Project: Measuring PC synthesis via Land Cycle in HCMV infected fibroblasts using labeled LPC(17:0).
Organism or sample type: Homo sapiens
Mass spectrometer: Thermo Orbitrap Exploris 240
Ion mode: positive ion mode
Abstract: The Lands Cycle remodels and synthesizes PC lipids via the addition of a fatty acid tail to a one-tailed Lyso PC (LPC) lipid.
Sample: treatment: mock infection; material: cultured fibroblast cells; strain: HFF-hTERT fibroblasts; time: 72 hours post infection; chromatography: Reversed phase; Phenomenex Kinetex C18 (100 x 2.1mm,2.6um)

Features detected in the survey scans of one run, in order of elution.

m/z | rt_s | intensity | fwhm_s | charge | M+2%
880.7146 | 578 | 6.5e4 | 22 | - | -
700.5988 | 578 | 5.3e4 | 4 | - | -
831.7027 | 582 | 6.3e4 | 20 | - | -
872.7094 | 582 | 3.7e5 | 23 | 1 | 18
660.6652 | 583 | 3.4e5 | 4 | 1 | 10
678.6756 | 583 | 3.0e5 | 4 | 1 | -
779.7955 | 583 | 6.5e4 | 4 | - | -
780.7993 | 583 | 6.1e4 | 2 | - | -
857.7189 | 583 | 5.0e4 | 33 | - | -
700.6574 | 584 | 2.1e5 | 4 | 1 | -
923.7281 | 584 | 5.0e4 | 30 | - | -
898.7247 | 585 | 3.7e5 | 22 | 1 | 20
920.3101 | 586 | 1.5e5 | 5 | 1 | 72
908.7903 | 586 | 4.8e4 | 6 | 1 | -
878.2543 | 586 | 6.0e4 | 4 | 2 | -
1054.2957 | 589 | 5.5e5 | 4 | 1 | 81
509.4563 | 589 | 4.9e5 | 5 | 1 | -
740.6758 | 589 | 4.4e5 | 6 | 1 | 12
537.4877 | 589 | 2.8e5 | 4 | 1 | -
719.5581 | 589 | 2.1e5 | 5 | 1 | -
725.6389 | 589 | 1.1e5 | 5 | - | -
780.7068 | 589 | 1.0e5 | 7 | 1 | -
771.5715 | 589 | 8.0e4 | 4 | - | -
681.6020 | 589 | 6.1e4 | 6 | - | -
635.5969 | 590 | 3.3e5 | 4 | 1 | -
675.5891 | 590 | 2.5e5 | 4 | 1 | -
754.7275 | 590 | 1.8e5 | 5 | 1 | -
670.6339 | 590 | 1.5e5 | 5 | 1 | -
660.6139 | 591 | 1.4e5 | 81 | - | -
665.5692 | 591 | 7.6e4 | 59 | 1 | -
724.7172 | 591 | 5.6e4 | 4 | - | -
680.6913 | 592 | 6.3e4 | 4 | 1 | -
451.4873 | 593 | 7.6e4 | 3 | - | -
1390.9750 | 593 | 6.0e4 | 9 | 1 | -
669.4402 | 594 | 6.1e4 | 3 | - | -
760.6442 | 594 | 5.5e4 | 4 | 1 | -
916.7950 | 596 | 4.9e4 | 18 | 1 | -
724.6447 | 597 | 8.9e4 | 13 | - | -
924.7403 | 597 | 4.7e4 | 26 | - | -
932.7898 | 598 | 5.5e4 | 14 | - | -
1416.9902 | 598 | 5.1e4 | 12 | 1 | 51
722.6652 | 598 | 4.7e4 | 4 | - | -
661.6172 | 599 | 6.0e4 | 57 | - | -
915.7635 | 600 | 1.1e5 | 4 | 2 | -
679.6020 | 603 | 9.7e4 | 5 | 1 | -
687.6758 | 603 | 5.9e4 | 5 | - | -
994.3290 | 605 | 8.5e4 | 4 | 1 | 67
537.4878 | 605 | 9.9e4 | 7 | 1 | -
766.7062 | 605 | 5.9e4 | 7 | 1 | -
731.6155 | 606 | 3.7e5 | 5 | 1 | 11
728.6669 | 606 | 1.8e5 | 6 | - | -
796.7381 | 606 | 1.5e5 | 6 | - | -
383.3309 | 606 | 8.4e4 | 4 | - | -
632.5377 | 607 | 6.0e4 | 3 | - | -
1443.0054 | 607 | 4.7e4 | 12 | 1 | -
1128.3148 | 608 | 4.2e5 | 3 | 1 | 103
736.6444 | 608 | 5.0e4 | 5 | - | -
900.7406 | 611 | 1.7e5 | 23 | 1 | 22
1419.0060 | 612 | 1.6e5 | 10 | 1 | 47
952.7737 | 612 | 9.7e4 | 3 | 2 | -
1401.9802 | 612 | 5.2e4 | 11 | - | -
1423.9616 | 613 | 9.2e4 | 11 | 1 | 44
912.7640 | 615 | 5.3e4 | 23 | - | -
913.7672 | 615 | 5.0e4 | 9 | - | -
796.7380 | 617 | 3.4e5 | 6 | 1 | 12
768.7067 | 617 | 2.3e5 | 6 | 1 | -
537.4877 | 617 | 1.6e5 | 5 | 1 | -
698.6648 | 617 | 6.9e4 | 5 | 1 | -
808.7380 | 617 | 6.6e4 | 7 | 1 | -
782.7584 | 617 | 6.2e4 | 5 | 1 | -
703.6206 | 617 | 6.1e4 | 4 | - | -
747.5894 | 618 | 1.0e5 | 5 | 1 | -
663.6281 | 618 | 8.4e4 | 4 | - | -
565.5189 | 618 | 5.9e4 | 4 | - | -
752.7485 | 619 | 5.1e4 | 3 | - | -
1445.0218 | 620 | 1.3e5 | 12 | 1 | -
926.7561 | 620 | 5.7e4 | 16 | - | -
1449.9777 | 621 | 9.9e4 | 11 | 1 | -
1068.3480 | 623 | 4.7e4 | 3 | 1 | -
479.5186 | 624 | 1.1e5 | 3 | 1 | -
989.7823 | 624 | 7.4e4 | 3 | 2 | -
501.5007 | 624 | 5.0e4 | 3 | - | -
1202.3337 | 626 | 3.8e5 | 4 | 1 | -
1471.0371 | 626 | 8.2e4 | 12 | 1 | -
914.7793 | 626 | 5.7e4 | 28 | - | -
738.6603 | 627 | 6.2e4 | 7 | 1 | -
822.7538 | 627 | 4.7e4 | 6 | 1 | -
1475.9906 | 628 | 6.7e4 | 16 | - | -
896.7482 | 628 | 9.9e4 | 3 | 1 | -
655.5656 | 628 | 8.1e4 | 5 | 1 | -
812.6542 | 629 | 1.7e5 | 5 | 1 | 19
795.6278 | 629 | 6.3e4 | 4 | - | -
848.7689 | 633 | 5.8e4 | 7 | 1 | -
1451.9927 | 633 | 1.2e5 | 12 | 1 | -
681.5812 | 633 | 8.0e4 | 5 | 1 | -
1473.9749 | 633 | 6.0e4 | 12 | 1 | -
764.6752 | 634 | 7.3e4 | 8 | 1 | -
1447.0371 | 635 | 2.0e5 | 12 | 1 | 39
660.5691 | 636 | 1.9e5 | 4 | 1 | 42
759.6464 | 636 | 1.4e5 | 6 | - | -
665.5245 | 636 | 1.1e5 | 4 | 1 | -
744.6627 | 636 | 8.1e4 | 5 | - | -
1430.0102 | 636 | 5.8e4 | 12 | 1 | 43
838.7846 | 637 | 3.6e5 | 5 | - | -
225.1961 | 637 | 6.7e4 | 21 | - | -
886.2615 | 638 | 5.3e4 | 3 | 2 | -
752.6757 | 639 | 5.3e4 | 16 | - | -
1473.0526 | 640 | 1.2e5 | 11 | 1 | -
1478.0091 | 640 | 8.0e4 | 8 | 1 | -
1277.3540 | 643 | 4.9e5 | 4 | 1 | 70
209.1172 | 643 | 4.8e5 | 62 | - | -
1276.3535 | 643 | 3.9e5 | 4 | - | -
796.7379 | 644 | 1.2e5 | 5 | - | -
890.7794 | 644 | 4.8e4 | 25 | 1 | -
759.6464 | 645 | 2.6e5 | 5 | 1 | 24
699.6495 | 646 | 5.7e4 | 30 | 1 | -
824.7693 | 647 | 2.2e5 | 7 | 1 | 18
740.6758 | 647 | 2.2e5 | 6 | 1 | -
1063.8016 | 647 | 8.8e4 | 3 | 2 | -
745.6311 | 647 | 5.3e4 | 4 | - | -
916.7950 | 650 | 5.7e4 | 26 | 1 | -
923.7701 | 651 | 5.1e4 | 4 | 1 | -
766.6910 | 653 | 2.4e5 | 7 | 1 | -
850.7848 | 653 | 1.9e5 | 7 | 1 | 19
771.6465 | 653 | 6.9e4 | 7 | 1 | -
892.7375 | 654 | 2.9e5 | 5 | 1 | -
976.8317 | 654 | 1.4e5 | 5 | 1 | -
847.8215 | 654 | 5.1e4 | 3 | - | -
1475.0674 | 655 | 9.1e4 | 10 | 1 | 44
897.6931 | 655 | 8.0e4 | 5 | 1 | -
1480.0228 | 656 | 5.9e4 | 12 | 1 | 54
1351.3728 | 660 | 4.5e5 | 4 | 1 | 67
1350.3722 | 660 | 3.1e5 | 4 | - | -
1100.8113 | 660 | 9.0e4 | 4 | 2 | -
797.6617 | 660 | 6.7e4 | 8 | - | -
792.7066 | 661 | 2.6e5 | 10 | 1 | -
876.8002 | 661 | 1.8e5 | 8 | 1 | 21
892.7953 | 661 | 5.9e4 | 8 | - | -
960.2802 | 664 | 5.3e4 | 4 | - | -
864.8004 | 665 | 9.5e4 | 9 | - | -
626.2330 | 665 | 4.9e4 | 27 | - | -
780.7067 | 666 | 1.8e5 | 8 | 1 | -
918.8106 | 666 | 8.1e4 | 7 | 1 | -
818.7223 | 669 | 1.6e5 | 18 | 1 | -
209.1171 | 670 | 5.1e5 | 7 | - | -
964.8314 | 670 | 2.5e5 | 7 | 1 | -
915.6823 | 670 | 1.5e5 | 6 | 1 | -
936.8000 | 670 | 1.5e5 | 7 | 1 | 33
902.8162 | 670 | 1.3e5 | 31 | - | -
921.7644 | 670 | 1.1e5 | 6 | - | -
1137.8202 | 670 | 7.1e4 | 3 | 2 | -
950.8159 | 670 | 7.1e4 | 7 | - | -
899.7085 | 671 | 6.5e5 | 6 | 1 | 19
546.3596 | 671 | 7.2e4 | 39 | - | -
379.1306 | 671 | 4.9e4 | 57 | - | -
782.7224 | 672 | 5.1e5 | 7 | 1 | 15
866.8159 | 672 | 3.0e5 | 6 | 1 | 21
787.6784 | 672 | 1.1e5 | 5 | 1 | -
807.7256 | 672 | 8.2e4 | 11 | - | -
863.6898 | 674 | 3.7e5 | 4 | 1 | 17
885.6717 | 674 | 3.5e5 | 4 | 1 | 29
950.7953 | 674 | 2.4e5 | 4 | 1 | 25
838.7845 | 674 | 1.9e5 | 5 | 1 | -
922.7641 | 674 | 1.5e5 | 5 | 1 | -
908.7305 | 674 | 1.2e5 | 4 | - | -
907.7267 | 674 | 1.0e5 | 5 | - | -
773.6619 | 675 | 2.0e5 | 4 | 1 | -
806.7223 | 675 | 1.4e5 | 11 | - | -
901.6456 | 675 | 4.9e4 | 4 | - | -
844.7375 | 675 | 1.7e5 | 7 | 1 | -
1424.3907 | 676 | 2.5e5 | 5 | 1 | -
997.7896 | 676 | 6.1e4 | 4 | - | -
369.3515 | 677 | 1.3e5 | 6 | 1 | -
720.6649 | 677 | 8.3e4 | 5 | - | -
903.8193 | 677 | 7.1e4 | 31 | - | -
617.5265 | 678 | 7.8e4 | 6 | 1 | -
641.5265 | 678 | 5.1e4 | 7 | - | -
864.8003 | 679 | 1.6e5 | 7 | 1 | -
836.7690 | 679 | 1.1e5 | 7 | 1 | -
815.6515 | 679 | 5.8e4 | 6 | 1 | -
875.8525 | 679 | 5.5e4 | 4 | - | -
799.6777 | 680 | 3.1e5 | 7 | 1 | 15
1175.8287 | 680 | 9.3e4 | 3 | 2 | -
1177.3267 | 680 | 5.4e4 | 3 | - | -
868.7374 | 681 | 1.7e5 | 4 | 1 | -
832.7377 | 682 | 7.3e4 | 18 | - | -
954.8474 | 684 | 6.0e5 | 10 | 1 | -
875.7084 | 684 | 3.5e5 | 6 | 1 | -
940.8285 | 684 | 1.3e5 | 8 | 1 | -
912.8000 | 684 | 8.9e4 | 7 | 1 | -
891.6823 | 684 | 8.2e4 | 6 | 1 | -
833.7412 | 684 | 5.8e4 | 7 | - | -
700.2518 | 684 | 5.5e4 | 17 | - | -
905.8345 | 686 | 6.0e5 | 7 | 1 | 9
209.1172 | 686 | 4.8e5 | 21 | - | -
825.6931 | 686 | 3.8e5 | 7 | 1 | 18
890.8158 | 686 | 2.0e5 | 7 | 1 | -
278.2453 | 686 | 1.9e5 | 160 | - | -
462.2657 | 686 | 5.4e4 | 80 | - | -
1034.7996 | 687 | 9.2e4 | 4 | - | -
841.6666 | 687 | 8.5e4 | 9 | 1 | -
866.8157 | 688 | 2.6e5 | 5 | 1 | 21
862.7842 | 688 | 1.3e5 | 8 | 1 | -
784.7292 | 688 | 9.5e4 | 4 | - | -
969.7116 | 688 | 7.9e4 | 5 | - | -
938.8154 | 688 | 6.6e5 | 6 | 1 | -
917.6979 | 688 | 5.4e5 | 6 | 1 | 20
923.7795 | 688 | 3.9e5 | 6 | 1 | 19
952.8316 | 688 | 2.6e5 | 7 | 1 | -
787.6778 | 688 | 1.0e5 | 5 | 1 | -
858.7531 | 688 | 7.7e4 | 9 | - | -
910.7844 | 688 | 6.2e4 | 5 | 1 | -
574.3160 | 688 | 6.1e4 | 12 | - | -
504.3126 | 688 | 5.8e4 | 16 | - | -
968.7687 | 688 | 5.5e4 | 3 | - | -
907.2586 | 688 | 5.0e4 | 22 | 1 | -
1212.3391 | 689 | 9.3e4 | 3 | - | -
770.6767 | 689 | 5.6e4 | 7 | - | -
688.6021 | 690 | 6.7e5 | 4 | 1 | -
772.6957 | 690 | 5.6e5 | 5 | 1 | 17
693.5574 | 690 | 4.4e5 | 5 | 1 | -
709.5315 | 690 | 1.2e5 | 4 | - | -
1213.3378 | 690 | 1.2e5 | 3 | 2 | -
758.6801 | 690 | 1.2e5 | 5 | 1 | -
924.8362 | 691 | 1.4e5 | 8 | 1 | -
730.6488 | 691 | 7.5e4 | 3 | - | -
1025.9572 | 691 | 5.8e4 | 7 | - | -
1498.4096 | 692 | 2.4e5 | 4 | 1 | -
917.8347 | 692 | 1.1e5 | 11 | - | -
900.8000 | 692 | 4.7e4 | 50 | 1 | -
808.7379 | 693 | 6.3e5 | 7 | 1 | 8
892.8314 | 693 | 4.0e5 | 7 | 1 | -
851.7085 | 693 | 2.8e5 | 8 | 1 | 16
813.6942 | 693 | 1.6e5 | 5 | 1 | -
631.5422 | 693 | 5.2e4 | 7 | - | -
930.8469 | 694 | 5.7e5 | 10 | 1 | 29
916.8316 | 694 | 1.2e5 | 13 | - | -
888.8004 | 694 | 8.4e4 | 12 | 1 | -
867.6823 | 694 | 5.6e4 | 11 | 1 | -
920.7686 | 695 | 1.5e5 | 8 | 1 | -
882.7537 | 695 | 5.3e4 | 5 | - | -
722.6805 | 696 | 4.4e5 | 5 | 1 | 13
638.5867 | 696 | 1.9e5 | 5 | 1 | -
708.6648 | 696 | 8.5e4 | 4 | - | -
659.5158 | 696 | 8.1e4 | 4 | - | -
1004.8629 | 696 | 7.9e4 | 8 | 1 | -
521.3666 | 696 | 6.9e4 | 127 | - | -
680.6336 | 696 | 6.1e4 | 3 | - | -
685.5316 | 696 | 5.7e4 | 3 | - | -
664.6025 | 697 | 2.5e5 | 5 | 1 | -
669.5578 | 697 | 2.3e5 | 7 | 1 | -
748.6958 | 697 | 1.9e5 | 8 | 1 | -
381.2975 | 698 | 5.5e4 | 33 | - | -
970.7847 | 698 | 5.3e4 | 7 | - | -
428.1760 | 698 | 4.8e4 | 46 | - | -
894.8476 | 698 | 1.4e5 | 5 | 1 | -
812.7602 | 698 | 6.0e4 | 7 | - | -
443.1847 | 698 | 4.7e4 | 39 | - | -
1251.3496 | 699 | 5.0e4 | 3 | 2 | -
815.7097 | 699 | 4.8e4 | 7 | - | -
834.7534 | 700 | 5.2e5 | 8 | 1 | 17
839.7085 | 700 | 1.5e5 | 7 | 1 | -
1249.8497 | 700 | 1.0e5 | 4 | - | -
908.7693 | 700 | 6.5e4 | 7 | - | -
420.3447 | 700 | 6.2e4 | 32 | - | -
893.6979 | 701 | 4.2e5 | 5 | 1 | 20
866.8157 | 701 | 3.5e5 | 4 | 1 | 22
838.7845 | 701 | 2.3e5 | 5 | 1 | -
928.8311 | 701 | 2.0e5 | 7 | 1 | -
817.6671 | 701 | 1.5e5 | 3 | 1 | -
852.7999 | 701 | 1.3e5 | 4 | - | -
799.7472 | 701 | 1.1e5 | 3 | - | -
523.4718 | 701 | 9.8e4 | 3 | - | -
920.8522 | 701 | 8.5e4 | 7 | - | -
575.5035 | 701 | 5.6e4 | 5 | - | -
722.5266 | 701 | 5.3e4 | 9 | - | -
914.8156 | 702 | 4.9e5 | 6 | 1 | -
451.3611 | 702 | 7.2e4 | 52 | - | -
429.2402 | 702 | 5.6e4 | 17 | - | -
551.5033 | 702 | 5.6e4 | 3 | - | -
698.6801 | 702 | 3.6e5 | 5 | 1 | -
614.5867 | 702 | 1.7e5 | 3 | - | -
1216.0949 | 702 | 1.5e5 | 3 | - | -
900.8362 | 702 | 1.2e5 | 4 | 1 | -
884.7688 | 702 | 7.7e4 | 8 | - | -
349.2948 | 702 | 6.7e4 | 21 | - | -
906.2578 | 702 | 5.9e4 | 70 | - | -
484.2751 | 702 | 5.2e4 | 18 | - | -
945.7121 | 702 | 4.9e4 | 7 | - | -
796.6958 | 703 | 3.6e5 | 4 | 1 | -
770.6799 | 703 | 3.1e5 | 5 | 1 | -
1316.1274 | 703 | 2.4e5 | 3 | 1 | -
697.5912 | 703 | 2.2e5 | 5 | 1 | -
728.6336 | 703 | 1.5e5 | 4 | 1 | -
1109.8498 | 703 | 1.2e5 | 5 | - | -
946.7848 | 703 | 8.1e4 | 12 | 1 | -
635.5159 | 703 | 7.8e4 | 4 | - | -
678.3632 | 703 | 5.5e4 | 31 | - | -
228.2322 | 703 | 4.7e4 | 45 | - | -
741.6286 | 704 | 5.3e5 | 4 | 1 | -
1416.1577 | 704 | 1.7e5 | 3 | 1 | -
610.4098 | 704 | 8.9e4 | 12 | - | -
916.8310 | 704 | 8.7e4 | 6 | - | -
885.7719 | 704 | 8.5e4 | 7 | - | -
787.5604 | 704 | 8.4e4 | 3 | - | -
1048.8317 | 704 | 7.1e4 | 17 | 1 | -
512.2641 | 704 | 5.8e4 | 16 | - | -
551.3561 | 704 | 5.5e4 | 16 | - | -
470.3686 | 704 | 4.7e4 | 22 | - | -
683.3184 | 705 | 8.2e4 | 60 | - | -
489.4152 | 705 | 7.3e4 | 57 | - | -
488.3369 | 705 | 6.1e4 | 25 | - | -
912.7999 | 705 | 5.6e4 | 5 | - | -
860.7685 | 706 | 3.0e5 | 9 | 1 | -
964.7374 | 706 | 1.2e5 | 13 | 1 | -
599.5032 | 706 | 4.8e4 | 8 | - | -
940.8315 | 707 | 6.6e5 | 7 | 1 | -
892.8313 | 707 | 6.1e5 | 7 | 1 | -
919.7135 | 707 | 5.2e5 | 7 | 1 | 25
864.7999 | 707 | 4.7e5 | 5 | 1 | -
843.6823 | 707 | 3.2e5 | 5 | 1 | -
925.7948 | 707 | 2.9e5 | 7 | 1 | 24
878.8156 | 707 | 1.7e5 | 10 | - | -
1572.4290 | 707 | 1.5e5 | 3 | - | -
865.7240 | 707 | 1.0e5 | 6 | - | -
549.4875 | 707 | 9.6e4 | 8 | - | -
601.4860 | 707 | 8.2e4 | 30 | - | -
1028.9763 | 707 | 7.7e4 | 11 | - | -
1573.4291 | 707 | 2.9e5 | 4 | 1 | 94
926.8516 | 707 | 2.7e5 | 9 | 1 | 25
1451.2822 | 707 | 9.8e4 | 4 | - | -
949.8374 | 707 | 9.3e4 | 2 | - | -
258.2701 | 707 | 8.0e4 | 30 | - | -
420.2187 | 707 | 6.9e4 | 27 | - | -
696.6646 | 707 | 6.5e4 | 3 | - | -
472.2174 | 707 | 6.1e4 | 32 | - | -
722.6805 | 707 | 5.7e4 | 3 | - | -
371.3156 | 707 | 5.6e4 | 12 | - | -
1268.1270 | 708 | 4.9e5 | 4 | 1 | 50
710.6802 | 708 | 2.7e5 | 5 | 1 | -
1035.8339 | 708 | 9.0e4 | 4 | - | -
948.8341 | 708 | 8.3e4 | 7 | - | -
725.3654 | 708 | 6.9e4 | 66 | - | -
918.7012 | 708 | 5.4e4 | 6 | - | -
835.2377 | 708 | 5.2e4 | 30 | - | -
661.5316 | 709 | 4.2e5 | 5 | 1 | -
682.6490 | 709 | 2.4e5 | 5 | 1 | -
1263.1714 | 709 | 1.9e5 | 4 | 1 | -
1027.9725 | 709 | 1.2e5 | 7 | - | -
1286.3591 | 709 | 6.7e4 | 4 | 2 | -
1109.3173 | 709 | 6.7e4 | 4 | - | -
429.0885 | 709 | 6.5e4 | 7 | - | -
660.3525 | 709 | 6.4e4 | 7 | - | -
711.5472 | 710 | 2.0e5 | 5 | 1 | -
910.7841 | 710 | 7.0e4 | 11 | 1 | -
660.5921 | 710 | 5.3e4 | 5 | - | -
760.6958 | 711 | 2.1e5 | 4 | 1 | -
732.6646 | 711 | 1.7e5 | 5 | 1 | -
529.4139 | 712 | 6.0e4 | 13 | - | -
452.3217 | 712 | 5.0e4 | 21 | - | -
886.7841 | 712 | 1.9e5 | 11 | 1 | -
943.7137 | 712 | 9.0e4 | 3 | - | -
992.8626 | 712 | 8.9e4 | 4 | - | -
964.8317 | 712 | 8.1e4 | 3 | - | -
890.8156 | 713 | 6.5e5 | 7 | 1 | -
1006.8783 | 713 | 5.2e5 | 4 | 1 | -
869.6980 | 713 | 4.0e5 | 7 | 1 | 18
927.7394 | 713 | 2.4e5 | 5 | 1 | -
852.8003 | 713 | 6.5e4 | 7 | - | -
225.1961 | 713 | 6.4e4 | 6 | - | -
577.5189 | 713 | 6.0e4 | 12 | - | -
443.1846 | 713 | 4.9e4 | 15 | - | -
631.4815 | 713 | 4.8e4 | 11 | - | -
815.7095 | 714 | 1.8e5 | 5 | 1 | -
906.2577 | 714 | 5.6e4 | 16 | - | -
786.7112 | 715 | 5.4e5 | 5 | 1 | 13
737.5626 | 715 | 5.0e5 | 5 | 1 | -
758.6799 | 715 | 4.6e5 | 5 | 1 | 11
697.5888 | 715 | 3.5e5 | 5 | 1 | -
692.6336 | 715 | 3.4e5 | 4 | 1 | -
743.6440 | 715 | 2.7e5 | 4 | 1 | -
776.7275 | 715 | 2.4e5 | 5 | 1 | -
772.6956 | 715 | 1.2e5 | 7 | 1 | -
286.3014 | 715 | 8.1e4 | 24 | - | -
699.6068 | 715 | 7.9e4 | 4 | - | -
575.5031 | 715 | 7.4e4 | 11 | - | -
295.1903 | 715 | 4.8e4 | 12 | - | -
683.5731 | 716 | 1.4e5 | 5 | - | -
379.1306 | 716 | 5.6e4 | 21 | - | -
687.5470 | 716 | 3.7e5 | 5 | 1 | -
708.6645 | 716 | 2.9e5 | 6 | 1 | -
762.7113 | 716 | 2.0e5 | 4 | 1 | -
1320.1588 | 716 | 1.5e5 | 4 | 1 | -
678.6177 | 716 | 1.3e5 | 5 | 1 | -
748.6959 | 716 | 1.2e5 | 6 | 1 | -
736.6960 | 717 | 4.1e5 | 4 | 1 | -
948.8001 | 717 | 4.0e5 | 6 | 1 | -
930.8468 | 717 | 3.2e5 | 14 | - | -
1032.8938 | 717 | 1.9e5 | 5 | 1 | -
722.6805 | 717 | 1.3e5 | 4 | - | -
